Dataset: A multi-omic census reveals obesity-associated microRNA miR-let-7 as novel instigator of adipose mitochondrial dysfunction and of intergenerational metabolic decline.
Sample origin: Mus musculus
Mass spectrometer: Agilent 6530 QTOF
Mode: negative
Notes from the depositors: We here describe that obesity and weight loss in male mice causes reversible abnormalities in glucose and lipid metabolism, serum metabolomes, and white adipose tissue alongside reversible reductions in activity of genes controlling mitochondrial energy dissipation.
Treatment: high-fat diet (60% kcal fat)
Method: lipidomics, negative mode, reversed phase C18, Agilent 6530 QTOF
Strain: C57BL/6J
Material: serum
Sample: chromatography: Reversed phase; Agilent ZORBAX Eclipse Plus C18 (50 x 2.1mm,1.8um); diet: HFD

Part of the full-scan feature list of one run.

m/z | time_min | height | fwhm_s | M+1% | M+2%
750.532 | 3.08 | 4.2e3 | 5 | 52 | 20
305.247 | 3.10 | 5.5e4 | 5 | 21 | 4
387.250 | 3.10 | 8.8e3 | 5 | 27 | -
537.377 | 3.14 | 6.8e3 | 6 | 41 | 13
762.532 | 3.14 | 6.5e3 | 5 | 56 | -
590.443 | 3.17 | 6.0e3 | 6 | 45 | 15
329.247 | 3.17 | 4.0e4 | 5 | 26 | 5
411.250 | 3.18 | 8.3e3 | 5 | 29 | -
527.256 | 3.22 | 3.3e4 | 7 | - | -
521.240 | 3.22 | 1.2e4 | 6 | - | -
609.259 | 3.22 | 9.5e3 | 8 | 37 | -
907.481 | 3.22 | 4.9e3 | 6 | 59 | 22
622.380 | 3.22 | 3.9e3 | 6 | - | -
913.499 | 3.22 | 3.9e3 | 6 | - | -
281.248 | 3.22 | 3.0e6 | 5 | 20 | 2
363.251 | 3.22 | 4.7e5 | 6 | 21 | 3
445.253 | 3.22 | 1.3e5 | 6 | 23 | 5
667.487 | 3.22 | 6.5e4 | 5 | 41 | 12
439.236 | 3.22 | 1.8e4 | 5 | 29 | -
417.222 | 3.22 | 1.1e4 | 7 | 24 | -
780.543 | 3.22 | 1.0e4 | 5 | 51 | 18
743.474 | 3.22 | 9.9e3 | 4 | 48 | 16
831.494 | 3.22 | 9.5e3 | 5 | 45 | 18
971.726 | 3.22 | 7.3e3 | 4 | 66 | 23
825.477 | 3.22 | 6.9e3 | 5 | 49 | 17
603.242 | 3.22 | 6.9e3 | 7 | 31 | 13
393.261 | 3.22 | 6.6e3 | 7 | 31 | -
661.470 | 3.22 | 6.2e3 | 4 | 45 | -
461.228 | 3.22 | 5.7e3 | 7 | 27 | 26
499.223 | 3.22 | 4.9e3 | 8 | 28 | -
1053.728 | 3.22 | 4.4e3 | 5 | 62 | 29
423.268 | 3.22 | 4.1e3 | 7 | 40 | -
1202.251 | 3.22 | 4.0e3 | 6 | 47 | -
965.709 | 3.22 | 3.8e3 | 4 | 66 | 26
585.485 | 3.23 | 8.3e4 | 4 | 38 | 9
749.491 | 3.23 | 2.4e4 | 5 | 47 | 14
379.225 | 3.23 | 1.2e4 | 5 | 24 | 17
366.227 | 3.23 | 1.2e4 | 6 | 26 | -
889.723 | 3.23 | 7.6e3 | 5 | 66 | 27
339.208 | 3.23 | 5.0e3 | 6 | 30 | 45
1047.712 | 3.23 | 3.8e3 | 4 | 69 | 26
528.260 | 3.24 | 9.3e3 | 7 | 26 | -
685.245 | 3.25 | 5.0e3 | 9 | 30 | -
764.549 | 3.32 | 6.3e4 | 5 | 51 | 19
846.552 | 3.32 | 6.1e3 | 5 | 62 | 26
355.264 | 3.33 | 6.9e3 | 4 | 24 | -
590.444 | 3.36 | 7.8e3 | 7 | 44 | 14
331.263 | 3.38 | 5.4e4 | 5 | 23 | 5
560.433 | 3.38 | 1.6e4 | 5 | 35 | 13
413.267 | 3.38 | 8.5e3 | 5 | 30 | -
269.247 | 3.39 | 2.7e4 | 6 | 21 | 3
351.250 | 3.39 | 4.9e3 | 6 | - | -
602.444 | 3.42 | 1.0e4 | 6 | 41 | -
307.263 | 3.46 | 6.5e4 | 5 | 23 | 4
604.459 | 3.46 | 2.4e4 | 5 | 37 | 13
389.269 | 3.46 | 1.0e4 | 6 | - | -
1002.522 | 3.46 | 6.0e3 | 6 | 62 | 24
776.497 | 3.51 | 1.1e4 | 5 | 50 | 21
295.262 | 3.55 | 9.2e3 | 6 | 24 | -
574.450 | 3.56 | 1.6e5 | 6 | 35 | 12
656.452 | 3.56 | 5.1e3 | 6 | 36 | 16
764.548 | 3.57 | 4.8e3 | 6 | - | -
586.449 | 3.59 | 8.0e3 | 6 | 42 | 17
978.523 | 3.60 | 4.2e3 | 7 | 51 | -
616.459 | 3.61 | 1.4e4 | 6 | 37 | -
618.475 | 3.63 | 4.2e4 | 5 | 36 | 12
604.460 | 3.66 | 8.6e3 | 6 | 43 | 15
283.264 | 3.73 | 7.1e5 | 5 | 20 | 2
365.266 | 3.73 | 1.2e5 | 5 | 22 | 3
447.269 | 3.73 | 3.7e4 | 5 | 23 | 5
589.515 | 3.73 | 9.5e3 | 3 | 45 | 11
671.518 | 3.73 | 9.1e3 | 3 | 41 | 11
441.252 | 3.73 | 5.6e3 | 5 | 31 | 20
523.256 | 3.73 | 4.6e3 | 5 | 32 | -
753.522 | 3.73 | 4.4e3 | 4 | 46 | 20
368.242 | 3.73 | 4.0e3 | 6 | - | -
529.272 | 3.74 | 1.5e4 | 5 | 24 | -
611.276 | 3.74 | 5.8e3 | 5 | 35 | 12
419.237 | 3.74 | 4.7e3 | 7 | 22 | -
143.022 | 3.75 | 4.3e3 | 232 | - | -
369.299 | 3.76 | 2.9e4 | 5 | 23 | 5
451.302 | 3.76 | 6.7e3 | 5 | 31 | -
397.298 | 3.80 | 7.1e3 | 5 | 27 | -
1004.538 | 3.81 | 6.1e3 | 10 | 57 | 22
588.465 | 3.86 | 1.3e5 | 5 | 36 | 12
309.278 | 3.87 | 7.8e4 | 5 | 22 | 3
391.281 | 3.87 | 1.0e4 | 6 | 29 | -
670.468 | 3.87 | 3.9e3 | 6 | 50 | 18
100.932 | 3.88 | 1.0e4 | 77 | - | -
630.474 | 3.89 | 4.3e3 | 6 | 48 | -
600.464 | 3.90 | 4.8e3 | 5 | 44 | -
521.382 | 3.92 | 2.6e4 | 5 | 32 | 9
603.386 | 3.92 | 8.4e3 | 5 | 36 | 11
632.491 | 3.94 | 1.2e4 | 5 | 44 | 16
641.408 | 4.00 | 1.0e4 | 6 | 37 | 19
733.548 | 4.03 | 9.7e3 | 6 | 54 | 14
143.990 | 4.05 | 5.5e3 | 162 | - | -
740.521 | 4.06 | 5.0e3 | 8 | 52 | -
666.469 | 4.08 | 3.8e3 | 6 | 45 | -
833.518 | 4.09 | 7.3e4 | 5 | 47 | 13
915.520 | 4.09 | 5.5e3 | 5 | 52 | 25
297.278 | 4.09 | 5.5e3 | 6 | 28 | -
764.525 | 4.11 | 5.7e3 | 8 | 46 | -
1081.697 | 4.11 | 5.5e3 | 6 | 62 | 26
719.486 | 4.12 | 6.2e3 | 6 | 45 | 14
686.520 | 4.13 | 4.2e3 | 6 | 47 | 24
881.517 | 4.14 | 2.3e4 | 5 | 50 | -
1021.525 | 4.14 | 4.1e3 | 5 | 61 | -
857.518 | 4.15 | 2.2e5 | 5 | 48 | -
939.521 | 4.15 | 1.3e4 | 6 | 57 | -
602.480 | 4.18 | 3.5e4 | 6 | 37 | 14
759.564 | 4.21 | 4.7e4 | 6 | 44 | 12
841.567 | 4.21 | 6.5e3 | 6 | 47 | 19
859.531 | 4.23 | 5.8e4 | 10 | 48 | 15
887.617 | 4.23 | 1.4e4 | 6 | 61 | -
923.585 | 4.23 | 5.3e3 | 6 | 54 | 41
1001.610 | 4.23 | 4.1e3 | 6 | 65 | 33
941.538 | 4.24 | 4.2e3 | 11 | 47 | 29
745.501 | 4.28 | 4.7e4 | 5 | 44 | -
883.533 | 4.28 | 1.2e5 | 6 | 49 | 17
965.537 | 4.28 | 7.0e3 | 7 | 59 | -
827.505 | 4.28 | 5.3e3 | 6 | 48 | -
747.559 | 4.31 | 1.9e4 | 6 | 46 | 15
793.502 | 4.33 | 9.5e3 | 5 | 55 | -
1063.688 | 4.33 | 9.2e3 | 6 | 60 | 25
769.501 | 4.33 | 1.4e4 | 5 | 51 | -
465.306 | 4.33 | 7.6e3 | 13 | - | -
777.574 | 4.34 | 4.4e3 | 6 | 45 | -
835.533 | 4.40 | 2.3e4 | 6 | 51 | 18
871.534 | 4.42 | 1.5e4 | 6 | 55 | 20
700.535 | 4.42 | 7.5e3 | 5 | 48 | 17
742.537 | 4.42 | 5.3e3 | 6 | 48 | -
721.501 | 4.44 | 1.5e4 | 5 | 42 | 15
771.519 | 4.44 | 4.9e3 | 24 | - | -
158.974 | 4.46 | 2.0e4 | 78 | - | -
311.294 | 4.46 | 1.4e4 | 7 | 23 | 4
795.538 | 4.46 | 6.3e3 | 3 | 48 | -
846.555 | 4.47 | 9.7e3 | 6 | 53 | 22
766.538 | 4.47 | 3.9e3 | 12 | 61 | -
732.562 | 4.48 | 1.0e5 | 6 | 44 | 12
768.538 | 4.48 | 1.4e4 | 6 | 48 | 43
814.564 | 4.48 | 9.7e3 | 6 | 61 | 24
822.592 | 4.48 | 5.6e3 | 6 | 57 | 21
463.010 | 4.48 | 5.5e3 | 81 | - | -
469.028 | 4.50 | 4.5e3 | 80 | - | -
1426.842 | 4.53 | 5.2e3 | 6 | 87 | 41
446.374 | 4.54 | 1.8e4 | 6 | 33 | 7
387.025 | 4.54 | 9.8e3 | 81 | - | -
788.543 | 4.54 | 9.3e3 | 6 | 55 | 29
305.022 | 4.55 | 2.0e4 | 108 | 11 | 4
445.366 | 4.55 | 1.1e4 | 5 | - | -
445.199 | 4.56 | 1.4e4 | 73 | 29 | -
337.309 | 4.57 | 9.4e3 | 5 | 24 | -
812.543 | 4.57 | 3.9e3 | 11 | 59 | -
519.368 | 4.58 | 7.2e3 | 5 | 37 | -
761.580 | 4.59 | 1.5e5 | 5 | 42 | 12
843.583 | 4.59 | 1.7e4 | 6 | 48 | 17
829.523 | 4.59 | 6.7e3 | 4 | - | -
925.586 | 4.59 | 6.0e3 | 5 | 56 | 23
747.517 | 4.60 | 7.9e4 | 5 | 43 | 12
687.542 | 4.60 | 4.8e3 | 5 | 45 | 14
943.551 | 4.61 | 8.5e3 | 5 | 57 | 20
709.501 | 4.62 | 9.4e3 | 5 | 55 | -
861.550 | 4.62 | 3.2e5 | 4 | 50 | 14
537.378 | 4.62 | 1.8e4 | 7 | 38 | 9
627.498 | 4.63 | 1.7e5 | 6 | 42 | -
909.549 | 4.67 | 4.9e4 | 6 | 55 | -
887.900 | 4.67 | 1.3e4 | 3 | - | -
885.550 | 4.67 | 2.7e6 | 7 | 53 | 17
885.783 | 4.67 | 2.4e5 | 6 | 50 | 13
629.510 | 4.70 | 3.3e4 | 8 | 43 | 10
1049.555 | 4.71 | 7.0e3 | 9 | 57 | 25
830.558 | 4.71 | 6.8e3 | 8 | 48 | 17
967.552 | 4.72 | 3.4e4 | 11 | 54 | -
764.545 | 4.72 | 5.8e3 | 6 | 47 | -
653.513 | 4.72 | 4.5e3 | 6 | 45 | -
777.556 | 4.73 | 4.2e3 | 7 | 43 | -
828.545 | 4.74 | 1.3e4 | 5 | 46 | -
804.581 | 4.74 | 7.2e3 | 5 | 52 | -
752.536 | 4.74 | 6.1e3 | 10 | - | -
915.600 | 4.76 | 6.6e3 | 6 | 73 | 26
714.551 | 4.77 | 9.8e4 | 5 | 46 | 22
750.528 | 4.77 | 1.1e4 | 6 | 46 | -
659.511 | 4.77 | 7.2e3 | 5 | 41 | -
796.553 | 4.77 | 5.0e3 | 7 | - | -
112.984 | 4.78 | 7.9e4 | 13 | - | -
479.372 | 4.78 | 4.6e4 | 6 | 31 | 7
248.959 | 4.78 | 5.2e3 | 10 | - | -
899.564 | 4.79 | 1.9e4 | 6 | 52 | 21
561.375 | 4.79 | 9.8e3 | 5 | 36 | 11
814.559 | 4.81 | 3.5e4 | 16 | 52 | -
911.564 | 4.81 | 3.2e4 | 5 | 56 | 19
158.974 | 4.81 | 2.3e4 | 10 | 17 | -
309.173 | 4.81 | 9.1e3 | 7 | - | -
179.055 | 4.81 | 7.1e3 | 8 | - | -
340.123 | 4.81 | 6.8e3 | 5 | - | -
143.023 | 4.81 | 5.3e3 | 24 | - | -
283.030 | 4.81 | 4.8e3 | 7 | - | -
101.001 | 4.81 | 3.9e3 | 10 | - | -
305.022 | 4.82 | 3.5e4 | 18 | 11 | 3
489.374 | 4.82 | 2.9e4 | 7 | 32 | 8
299.005 | 4.82 | 2.9e4 | 9 | 11 | 4
127.000 | 4.82 | 2.0e4 | 8 | 5 | -
381.007 | 4.82 | 1.5e4 | 9 | 13 | -
265.146 | 4.82 | 1.4e4 | 7 | 19 | -
341.109 | 4.82 | 1.2e4 | 8 | 18 | 10
463.011 | 4.82 | 1.2e4 | 8 | 16 | -
277.183 | 4.82 | 1.1e4 | 8 | 17 | -
89.024 | 4.82 | 8.8e3 | 10 | - | -
787.595 | 4.82 | 7.3e3 | 5 | - | -
116.971 | 4.82 | 6.9e3 | 6 | - | -
340.125 | 4.82 | 6.1e3 | 8 | - | -
319.229 | 4.82 | 5.8e3 | 8 | 22 | -
401.135 | 4.82 | 5.7e3 | 7 | 23 | -
375.178 | 4.82 | 5.6e3 | 10 | - | -
291.007 | 4.82 | 4.6e3 | 9 | - | -
311.168 | 4.82 | 4.5e3 | 8 | 25 | -
773.532 | 4.83 | 5.9e4 | 5 | 48 | 14
171.026 | 4.83 | 5.4e4 | 8 | 6 | -
223.019 | 4.83 | 3.9e4 | 22 | - | -
141.113 | 4.83 | 3.2e4 | 3 | - | -
838.558 | 4.83 | 2.6e4 | 10 | 53 | -
143.990 | 4.83 | 1.8e4 | 7 | - | -
387.025 | 4.83 | 1.7e4 | 8 | 14 | -
400.145 | 4.83 | 1.2e4 | 8 | - | -
201.035 | 4.83 | 1.0e4 | 22 | - | -
422.130 | 4.83 | 7.0e3 | 7 | 43 | -
353.201 | 4.83 | 6.4e3 | 8 | - | -
157.000 | 4.83 | 6.3e3 | 3 | - | -
337.228 | 4.83 | 6.0e3 | 8 | - | -
469.028 | 4.83 | 5.9e3 | 7 | 18 | -
376.101 | 4.83 | 5.6e3 | 7 | - | -
855.537 | 4.83 | 5.3e3 | 5 | - | -
545.014 | 4.83 | 4.0e3 | 8 | - | -
174.001 | 4.83 | 4.0e3 | 9 | - | -
374.992 | 4.83 | 4.0e3 | 7 | - | -
194.988 | 4.84 | 2.7e4 | 11 | - | -
293.176 | 4.84 | 1.8e4 | 10 | 20 | -
100.933 | 4.84 | 1.4e4 | 10 | - | -
305.214 | 4.84 | 1.1e4 | 8 | 23 | -
291.198 | 4.84 | 1.1e4 | 8 | - | -
802.558 | 4.84 | 8.5e3 | 5 | 50 | -
68.995 | 4.84 | 8.2e3 | 11 | - | -
969.562 | 4.84 | 7.6e3 | 16 | 57 | 21
61.988 | 4.84 | 7.5e3 | 7 | - | -
488.376 | 4.84 | 7.5e3 | 6 | - | -
763.590 | 4.84 | 5.8e3 | 5 | - | -
181.070 | 4.84 | 4.8e3 | 14 | - | -
449.149 | 4.84 | 4.1e3 | 8 | 30 | -
888.567 | 4.85 | 1.3e5 | 5 | 30 | 7
397.225 | 4.85 | 4.3e3 | 7 | - | -
445.198 | 4.86 | 2.5e4 | 28 | 24 | -
797.534 | 4.86 | 9.8e3 | 5 | 53 | 21
507.365 | 4.86 | 5.4e3 | 10 | 35 | -
896.563 | 4.89 | 5.4e3 | 16 | - | -
156.995 | 4.90 | 6.0e3 | 12 | - | -
465.307 | 4.90 | 4.8e3 | 25 | - | -
812.548 | 4.92 | 7.8e3 | 9 | 46 | -
826.559 | 4.92 | 4.2e3 | 8 | 54 | -
922.578 | 4.94 | 1.1e4 | 8 | 59 | 24
840.575 | 4.95 | 9.8e4 | 7 | 49 | 15
698.556 | 4.96 | 6.4e4 | 7 | 45 | 12
758.577 | 4.96 | 6.2e4 | 7 | 48 | 13
788.588 | 4.96 | 7.9e3 | 8 | 48 | -
790.559 | 4.97 | 3.2e4 | 8 | 46 | 16
863.564 | 4.97 | 2.6e4 | 7 | - | -
912.573 | 4.98 | 1.5e4 | 7 | - | -
872.565 | 4.99 | 5.5e3 | 11 | 48 | -
864.574 | 5.00 | 1.1e5 | 7 | 50 | 14
946.577 | 5.01 | 1.2e4 | 7 | 59 | 23
828.574 | 5.03 | 5.3e3 | 7 | 56 | 22
1028.581 | 5.03 | 4.3e3 | 7 | - | -
570.508 | 5.06 | 4.3e3 | 7 | 43 | -
409.309 | 5.06 | 3.8e3 | 21 | 32 | -
1454.874 | 5.08 | 7.4e3 | 5 | 84 | 42
980.580 | 5.09 | 5.8e3 | 3 | 64 | 22
761.591 | 5.09 | 4.1e3 | 6 | - | -
157.000 | 5.10 | 4.8e3 | 10 | - | -
913.580 | 5.11 | 1.5e4 | 5 | 59 | 24
898.578 | 5.12 | 3.6e4 | 7 | 55 | 19
738.506 | 5.12 | 1.1e4 | 6 | 48 | 18
792.542 | 5.12 | 5.2e3 | 10 | 50 | 47
760.490 | 5.12 | 4.2e3 | 5 | 46 | -
1574.137 | 5.14 | 2.0e4 | 5 | 89 | 49
846.585 | 5.14 | 1.4e4 | 6 | 52 | 19
802.558 | 5.14 | 9.2e3 | 6 | 53 | -
742.537 | 5.15 | 1.9e4 | 7 | 50 | 15
871.560 | 5.15 | 6.7e3 | 6 | - | -
816.576 | 5.15 | 1.3e6 | 6 | 49 | 14
816.798 | 5.15 | 1.0e5 | 4 | - | -
786.507 | 5.15 | 1.1e4 | 7 | 51 | -
876.595 | 5.15 | 5.3e3 | 7 | 63 | 30
810.509 | 5.15 | 4.2e3 | 6 | 57 | -
762.508 | 5.16 | 1.8e4 | 7 | - | -
775.547 | 5.16 | 1.1e4 | 6 | 49 | 20
870.555 | 5.18 | 1.2e4 | 5 | - | -
1598.137 | 5.19 | 1.1e4 | 6 | 98 | 53
234.975 | 5.19 | 4.6e3 | 16 | - | -
864.576 | 5.20 | 5.1e5 | 6 | 51 | -
826.559 | 5.20 | 5.7e3 | 8 | 52 | -
791.547 | 5.20 | 4.8e3 | 7 | - | -
1622.137 | 5.20 | 1.2e4 | 7 | 98 | 57
918.548 | 5.20 | 4.2e3 | 7 | 52 | 21
850.562 | 5.20 | 3.9e3 | 8 | 62 | -
840.576 | 5.21 | 7.9e5 | 7 | 54 | -
946.578 | 5.21 | 1.1e4 | 10 | 57 | -
871.583 | 5.21 | 6.1e3 | 5 | - | -
766.538 | 5.22 | 1.3e4 | 7 | 51 | 17
894.565 | 5.22 | 9.0e3 | 8 | 53 | -
1646.139 | 5.22 | 7.3e3 | 5 | 95 | 58
804.572 | 5.22 | 4.1e3 | 9 | 46 | -
922.578 | 5.25 | 2.1e4 | 8 | 56 | -
789.611 | 5.25 | 7.4e3 | 7 | - | -
339.325 | 5.25 | 4.8e3 | 10 | 30 | -
913.580 | 5.29 | 8.5e3 | 7 | - | -
744.592 | 5.31 | 4.2e3 | 6 | 51 | -
365.340 | 5.32 | 6.3e3 | 6 | 31 | -
655.528 | 5.32 | 4.2e3 | 7 | 48 | -
842.588 | 5.33 | 2.0e5 | 17 | 49 | 15
714.506 | 5.33 | 3.9e4 | 6 | 46 | 13
924.593 | 5.33 | 1.5e4 | 14 | 53 | -
796.513 | 5.33 | 5.2e3 | 7 | 69 | -
874.577 | 5.34 | 4.8e3 | 9 | 51 | -
768.552 | 5.34 | 4.0e3 | 14 | - | -
792.574 | 5.35 | 5.7e4 | 7 | 45 | 13
890.591 | 5.37 | 3.6e4 | 8 | 57 | -
552.498 | 5.37 | 5.0e3 | 10 | 42 | -
762.507 | 5.38 | 2.5e5 | 6 | 46 | 13
844.510 | 5.38 | 2.8e4 | 3 | 49 | -
949.597 | 5.38 | 6.1e3 | 9 | 42 | 15
846.534 | 5.38 | 4.4e3 | 3 | 29 | -
866.591 | 5.39 | 1.4e5 | 8 | 53 | -
845.590 | 5.39 | 8.1e3 | 7 | - | -
738.507 | 5.39 | 8.1e4 | 6 | 45 | -
614.534 | 5.39 | 1.9e4 | 6 | 41 | -
554.513 | 5.39 | 9.8e3 | 6 | 38 | 12
948.593 | 5.40 | 1.2e4 | 9 | - | -
820.514 | 5.40 | 1.1e4 | 6 | 54 | -
565.445 | 5.41 | 4.0e3 | 17 | 49 | 13
655.420 | 5.42 | 4.8e3 | 6 | 45 | 14
582.508 | 5.44 | 5.9e3 | 6 | 41 | -
637.466 | 5.47 | 6.5e3 | 6 | 41 | 15
830.590 | 5.48 | 2.1e4 | 7 | 52 | 17
822.536 | 5.51 | 8.8e3 | 7 | 47 | -
740.522 | 5.52 | 5.4e4 | 7 | 45 | 13
848.585 | 5.53 | 6.0e3 | 8 | 52 | -
902.600 | 5.53 | 4.8e3 | 11 | - | -
878.595 | 5.54 | 6.4e3 | 10 | 57 | -
872.563 | 5.54 | 4.7e3 | 8 | 58 | -
818.591 | 5.54 | 3.8e5 | 8 | 49 | 13
788.522 | 5.54 | 5.6e4 | 6 | 50 | 15
854.590 | 5.55 | 1.4e4 | 9 | 55 | -
824.579 | 5.55 | 7.8e3 | 8 | 46 | -
744.554 | 5.55 | 7.1e3 | 8 | 46 | -
1578.169 | 5.55 | 5.0e3 | 6 | 90 | 48
764.522 | 5.56 | 1.3e5 | 6 | 46 | 13
900.594 | 5.56 | 2.7e4 | 11 | 53 | -
846.527 | 5.56 | 1.6e4 | 7 | 52 | -
841.595 | 5.59 | 4.1e3 | 8 | - | -
982.596 | 5.62 | 5.9e3 | 13 | 61 | 26
850.595 | 5.62 | 5.8e3 | 9 | 55 | -
826.594 | 5.63 | 1.4e4 | 7 | 52 | -
726.588 | 5.63 | 6.4e3 | 7 | 50 | -
223.019 | 5.64 | 3.4e4 | 23 | - | -
786.608 | 5.64 | 5.9e3 | 7 | 48 | -
353.340 | 5.65 | 3.9e3 | 14 | - | -
305.022 | 5.67 | 2.3e4 | 10 | - | -
463.010 | 5.67 | 4.8e3 | 10 | - | -
387.025 | 5.68 | 9.6e3 | 8 | 13 | -
381.007 | 5.68 | 6.2e3 | 14 | 14 | -
156.997 | 5.68 | 5.8e3 | 34 | - | -
239.095 | 5.69 | 4.1e3 | 11 | - | -
910.525 | 5.70 | 3.8e3 | 5 | 55 | -
828.517 | 5.72 | 2.7e4 | 6 | 50 | -
698.511 | 5.72 | 1.4e4 | 8 | 46 | -
980.017 | 5.73 | 3.0e5 | 3 | 21 | 3
194.988 | 5.73 | 1.4e4 | 31 | - | -
1008.613 | 5.73 | 6.0e3 | 6 | 57 | 25
746.512 | 5.74 | 2.0e5 | 7 | 47 | -
716.521 | 5.75 | 1.0e4 | 8 | 42 | 15
804.516 | 5.76 | 1.4e4 | 6 | 47 | -
626.535 | 5.76 | 5.2e3 | 5 | 41 | 20
852.611 | 5.77 | 1.1e4 | 7 | 54 | -
722.511 | 5.78 | 1.2e5 | 7 | 43 | -
596.524 | 5.78 | 8.4e4 | 6 | 38 | 10
926.609 | 5.78 | 3.4e4 | 9 | 54 | -
536.503 | 5.78 | 9.1e3 | 6 | 37 | 10
700.525 | 5.78 | 6.3e3 | 7 | 43 | -
748.527 | 5.81 | 1.4e5 | 9 | 44 | -
1630.200 | 5.81 | 1.4e4 | 6 | 99 | 55
830.564 | 5.81 | 1.1e4 | 5 | 55 | -
874.616 | 5.81 | 8.6e3 | 7 | 66 | -
904.627 | 5.81 | 4.7e3 | 9 | 52 | -
844.608 | 5.82 | 1.0e6 | 7 | 52 | 15
844.830 | 5.82 | 8.1e4 | 4 | - | -
770.569 | 5.82 | 1.6e4 | 7 | 54 | -
898.583 | 5.82 | 9.0e3 | 4 | - | -
928.620 | 5.83 | 6.3e3 | 15 | - | -
724.525 | 5.83 | 3.5e4 | 9 | 41 | -
234.975 | 5.85 | 4.1e3 | 13 | - | -
